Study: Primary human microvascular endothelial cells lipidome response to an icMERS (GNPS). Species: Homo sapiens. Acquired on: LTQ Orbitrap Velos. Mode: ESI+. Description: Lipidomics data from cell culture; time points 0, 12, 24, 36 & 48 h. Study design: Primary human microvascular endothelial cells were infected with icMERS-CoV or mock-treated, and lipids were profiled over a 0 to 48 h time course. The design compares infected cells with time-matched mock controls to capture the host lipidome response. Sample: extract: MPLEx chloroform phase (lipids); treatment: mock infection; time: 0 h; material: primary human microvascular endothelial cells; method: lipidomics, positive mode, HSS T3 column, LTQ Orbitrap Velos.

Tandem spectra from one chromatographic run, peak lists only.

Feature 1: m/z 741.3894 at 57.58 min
706.3820, 999; 724.1481, 585; 600.6157, 320; 379.2977, 249; 681.5623, 219; 380.2742, 204
682.5526, 198; 378.2948, 135; 705.5796, 96; 381.2840, 83; 363.3793, 59; 362.3284, 51
364.3923, 46; 599.6725, 37; 722.6669, 27; 724.9791, 27; 361.3084, 26; 391.4297, 23
698.6294, 22; 390.2609, 22; 475.4722, 21

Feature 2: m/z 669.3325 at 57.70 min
652.2565, 999; 295.3064, 868; 340.0031, 332; 651.0856, 111; 277.3201, 96; 613.6741, 34
649.9861, 28

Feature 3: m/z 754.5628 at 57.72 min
365.2724, 999; 364.2677, 838; 390.3094, 531; 366.2641, 480; 391.3055, 416; 736.6105, 379
613.5651, 324; 389.3461, 235; 735.6714, 75; 392.2880, 54; 267.2737, 36; 440.4738, 32
711.5405, 30; 612.6289, 25

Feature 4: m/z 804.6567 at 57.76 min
184.0731, 999; 185.0768, 292; 186.0774, 269; 187.0808, 56; 619.5673, 37; 663.5263, 28
95.0854, 23

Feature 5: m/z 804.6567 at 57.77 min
619.6434, 999; 663.6694, 438; 746.6988, 182; 786.6531, 115; 184.0535, 105; 605.6804, 71
787.8234, 66; 745.6382, 61; 391.3300, 59; 444.4467, 50; 443.4493, 48; 761.6834, 47
390.3255, 43; 416.4172, 38; 392.3416, 36; 417.3768, 36; 185.0806, 35; 635.6686, 34
186.1648, 27; 415.4549, 27; 414.4933, 25; 442.2987, 23

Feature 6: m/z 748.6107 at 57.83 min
184.0774, 999; 185.0577, 220; 186.0442, 100; 705.6459, 37

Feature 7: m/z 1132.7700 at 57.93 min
1114.8857, 999; 628.6583, 774; 952.7928, 208; 970.7148, 190; 646.6431, 118; 763.7510, 78
790.7411, 66; 762.7992, 55; 808.9097, 52; 610.7599, 45; 720.7924, 35; 566.7106, 29
567.7217, 29; 564.6700, 29; 748.7750, 25; 721.7068, 25; 747.8239, 23; 262.3103, 22
1115.9010, 20

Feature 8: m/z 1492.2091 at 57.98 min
746.6964, 999; 747.6908, 911; 760.7089, 153; 761.7111, 143; 930.7594, 89; 929.7423, 76
1434.2324, 54

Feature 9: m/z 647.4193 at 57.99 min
591.3582, 999; 535.2958, 842; 647.4200, 645; 479.2333, 439; 423.1711, 80

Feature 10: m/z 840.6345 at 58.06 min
184.0246, 999; 655.5599, 971; 185.0571, 236; 186.0810, 72; 742.6996, 35

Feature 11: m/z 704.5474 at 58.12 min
227.2001, 999; 311.2936, 948; 283.2626, 619; 340.2918, 587; 255.2312, 502; 184.0731, 469
314.2762, 388; 341.2950, 369; 339.2885, 310; 313.2727, 286; 315.2791, 235; 563.5375, 156
365.2645, 80; 391.2807, 61; 366.2659, 57; 392.2821, 40; 364.2604, 34; 390.2738, 31
648.4248, 28; 185.0774, 27; 267.2878, 27; 95.0850, 25

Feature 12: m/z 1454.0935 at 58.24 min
184.0733, 999; 389.3051, 587; 313.2741, 294; 339.2876, 235; 364.2614, 176; 266.2847, 104
390.2781, 81; 740.2764, 68; 109.0306, 63; 1135.3899, 57; 418.4148, 57; 1385.1636, 57
1056.9991, 56; 222.1083, 56; 614.1772, 56; 495.7452, 55; 1249.6095, 55; 457.7679, 54
1246.8054, 54; 929.9829, 52; 502.0218, 52; 149.1368, 48
